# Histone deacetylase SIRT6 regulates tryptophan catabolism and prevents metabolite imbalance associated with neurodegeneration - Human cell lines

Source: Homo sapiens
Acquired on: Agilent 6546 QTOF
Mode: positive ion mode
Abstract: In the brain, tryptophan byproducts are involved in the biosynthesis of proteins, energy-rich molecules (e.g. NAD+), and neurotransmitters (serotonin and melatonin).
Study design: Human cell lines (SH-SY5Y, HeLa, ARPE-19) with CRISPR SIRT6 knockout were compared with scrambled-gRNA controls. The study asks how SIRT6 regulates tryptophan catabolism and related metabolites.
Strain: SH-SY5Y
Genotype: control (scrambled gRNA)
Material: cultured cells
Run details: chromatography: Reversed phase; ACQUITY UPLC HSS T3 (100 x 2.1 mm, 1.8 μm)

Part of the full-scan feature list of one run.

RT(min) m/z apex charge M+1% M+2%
5.82 82.026 2.0e4 - - -
5.84 184.985 1.6e4 - - -
5.88 415.175 6.0e4 1 20 -
5.88 136.061 5.4e4 - - -
5.88 253.118 5.1e4 1 15 -
5.88 320.078 3.8e4 1 15 -
5.90 270.097 3.8e4 1 14 -
5.90 292.079 3.1e4 - - -
5.92 229.118 8.5e4 1 12 22
5.92 251.100 5.4e4 1 15 -
5.92 285.105 3.1e4 - - -
5.96 91.504 1.9e4 - - -
5.98 439.130 2.1e4 - - -
5.98 332.181 2.0e4 - - -
6.01 178.053 7.1e4 - - -
6.01 200.035 6.1e4 1 8 -
6.01 194.117 3.6e4 - - -
6.01 402.708 2.3e4 2 45 -
6.01 376.170 1.9e4 - - -
6.03 229.154 1.1e5 1 15 3
6.03 283.126 8.0e4 1 13 -
6.03 483.207 4.5e4 1 25 -
6.03 211.057 2.7e4 - - -
6.03 224.091 1.8e4 - - -
6.05 257.247 3.4e4 - - -
6.05 494.666 2.4e4 2 48 -
6.07 401.250 8.0e4 1 22 -
6.07 394.589 2.6e4 2 35 -
6.09 359.142 1.2e5 1 17 -
6.09 416.602 3.9e4 2 35 -
6.09 143.039 1.9e4 - - -
6.09 788.170 1.9e4 1 37 -
6.09 267.268 1.6e4 - - -
6.11 274.157 1.0e5 2 28 -
6.11 832.197 2.4e4 1 35 -
6.11 547.307 1.7e4 - - -
6.13 158.003 7.7e4 - - -
6.13 455.159 2.1e4 1 25 -
6.13 345.144 2.0e4 - - -
6.13 213.073 1.8e4 - - -
6.17 102.091 6.9e4 - - -
6.17 559.188 5.2e4 2 59 -
6.17 61.007 4.1e4 - - -
6.17 570.179 3.4e4 2 54 -
6.17 488.263 2.1e4 3 75 -
6.19 294.144 1.1e5 1 19 -
6.19 190.053 1.0e5 1 8 8
6.19 263.142 4.7e4 - - -
6.19 200.128 1.8e4 - - -
6.21 307.064 1.5e5 1 12 9
6.21 285.082 1.0e5 1 13 9
6.21 601.333 9.0e4 - - -
6.21 323.038 4.0e4 - - -
6.21 424.143 1.9e4 - - -
6.21 199.094 1.9e4 - - -
6.24 375.223 1.9e4 - - -
6.24 557.328 1.8e4 - - -
6.26 89.507 1.4e5 - - -
6.26 301.170 3.3e4 2 44 -
6.28 81.520 1.4e5 - - -
6.28 334.139 2.8e4 - - -
6.30 234.079 7.5e4 1 12 6
6.30 144.174 6.9e4 1 11 -
6.30 181.083 6.2e4 - - -
6.30 389.238 3.9e4 1 22 -
6.30 354.194 2.6e4 2 53 -
6.30 363.624 2.3e4 2 45 -
6.30 205.563 1.8e4 - - -
6.30 250.644 1.8e4 2 34 -
6.30 245.089 1.6e4 - - -
6.32 295.165 4.0e4 1 21 -
6.34 140.068 1.3e5 1 7 -
6.34 376.170 2.3e4 - - -
6.36 90.507 4.9e4 - - -
6.36 113.059 3.2e4 - - -
6.36 178.133 3.0e4 - - -
6.36 225.109 2.9e4 - - -
6.36 434.572 2.3e4 2 36 -
6.36 153.052 2.1e4 - - -
6.36 130.008 1.8e4 - - -
6.38 405.569 4.1e4 2 32 -
6.38 146.165 1.7e4 - - -
6.40 276.180 6.8e4 - - -
6.40 267.145 4.7e4 - - -
6.40 244.154 4.3e4 - - -
6.40 602.336 3.3e4 1 32 -
6.40 419.188 2.5e4 1 22 -
6.40 318.165 2.0e4 - - -
6.40 832.113 1.9e4 - - -
6.40 215.089 1.9e4 - - -
6.42 237.123 7.5e4 - - -
6.42 267.133 4.0e4 - - -
6.42 401.202 2.5e4 1 39 -
6.42 471.153 2.1e4 - - -
6.44 221.092 4.8e4 - - -
6.44 765.002 4.1e4 1 32 -
6.44 205.334 4.0e4 - - -
6.44 227.089 4.0e4 - - -
6.44 352.197 3.7e4 2 40 -
6.44 157.076 3.7e4 - - -
6.44 346.154 3.4e4 1 29 -
6.44 514.202 2.0e4 1 31 -
6.44 513.302 1.8e4 - - -
6.44 305.021 1.7e4 - - -
6.46 712.091 1.4e5 1 26 7
6.46 132.080 1.4e5 1 10 -
6.46 146.060 1.1e5 1 14 -
6.46 130.065 1.0e5 1 15 -
6.46 810.135 6.9e4 1 32 13
6.46 160.096 6.1e4 - - -
6.46 435.259 5.5e4 - - -
6.46 465.179 5.1e4 1 28 -
6.46 667.194 4.9e4 1 41 27
6.46 144.080 4.7e4 - - -
6.46 205.311 4.6e4 - - -
6.46 204.089 4.0e4 - - -
6.46 407.170 3.5e4 1 26 -
6.46 160.075 3.4e4 - - -
6.46 969.092 3.3e4 1 53 -
6.46 205.323 3.3e4 3 30 -
6.46 143.073 3.0e4 - - -
6.46 868.136 3.0e4 1 31 17
6.46 118.065 2.9e4 - - -
6.46 205.373 2.7e4 - - -
6.46 632.249 2.6e4 2 86 -
6.46 170.060 2.4e4 - - -
6.46 841.324 2.3e4 1 57 -
6.46 203.081 2.2e4 - - -
6.46 237.086 2.1e4 - - -
6.46 916.181 1.8e4 - - -
6.49 631.307 4.7e4 - - -
6.49 364.222 4.3e4 - - -
6.49 390.186 3.3e4 1 31 -
6.51 698.385 2.8e4 1 42 -
6.51 449.200 2.5e4 - - -
6.51 405.201 2.3e4 2 48 -
6.51 160.133 1.9e4 - - -
6.53 283.126 1.1e5 1 15 -
6.53 115.087 9.7e4 - - -
6.53 340.162 8.9e4 1 26 -
6.53 369.212 8.5e4 1 23 -
6.53 453.150 4.6e4 1 25 -
6.53 679.221 2.7e4 1 32 -
6.53 878.086 2.0e4 - - -
6.53 79.054 1.7e4 - - -
6.55 177.100 1.5e5 1 10 -
6.55 194.031 1.5e5 - - -
6.55 204.060 1.5e5 1 11 -
6.55 90.976 1.0e5 - - -
6.55 80.948 9.7e4 - - -
6.55 424.211 5.8e4 - - -
6.55 196.029 5.6e4 - - -
6.55 245.185 5.4e4 1 15 -
6.55 96.080 5.4e4 - - -
6.55 327.099 5.3e4 - - -
6.55 394.589 4.7e4 2 34 -
6.55 246.148 4.5e4 - - -
6.55 255.042 4.0e4 - - -
6.55 227.387 3.9e4 - - -
6.55 153.578 3.5e4 - - -
6.55 307.115 3.5e4 - - -
6.55 250.171 3.4e4 - - -
6.55 82.945 3.3e4 - - -
6.55 125.535 3.2e4 - - -
6.55 246.126 3.1e4 1 22 -
6.55 408.233 3.1e4 - - -
6.55 287.154 3.0e4 - - -
6.55 311.127 2.9e4 - - -
6.55 832.119 2.5e4 1 39 -
6.55 317.144 2.3e4 - - -
6.55 787.081 2.3e4 - - -
6.55 189.606 2.2e4 - - -
6.55 295.149 1.9e4 - - -
6.55 239.070 1.9e4 - - -
6.55 223.093 1.8e4 - - -
6.55 440.180 1.8e4 - - -
6.55 363.624 1.8e4 - - -
6.55 97.065 1.7e4 - - -
6.55 475.132 1.6e4 - - -
6.57 510.193 5.8e4 2 42 -
6.57 117.549 4.8e4 - - -
6.57 231.120 2.9e4 - - -
6.57 380.111 2.8e4 - - -
6.57 117.054 2.2e4 - - -
6.57 109.560 1.9e4 - - -
6.57 174.123 1.9e4 - - -
6.57 97.036 1.8e4 - - -
6.57 199.057 1.6e4 - - -
6.59 102.091 1.2e5 - - -
6.59 340.464 7.6e4 3 61 -
6.59 497.202 2.5e4 - - -
6.59 664.021 1.9e4 - - -
6.59 498.268 1.8e4 - - -
6.61 227.558 1.1e5 2 24 -
6.61 293.113 8.1e4 1 17 -
6.61 454.109 6.2e4 - - -
6.61 315.095 4.8e4 - - -
6.61 593.265 2.2e4 - - -
6.63 295.165 6.7e4 - - -
6.63 263.142 3.4e4 - - -
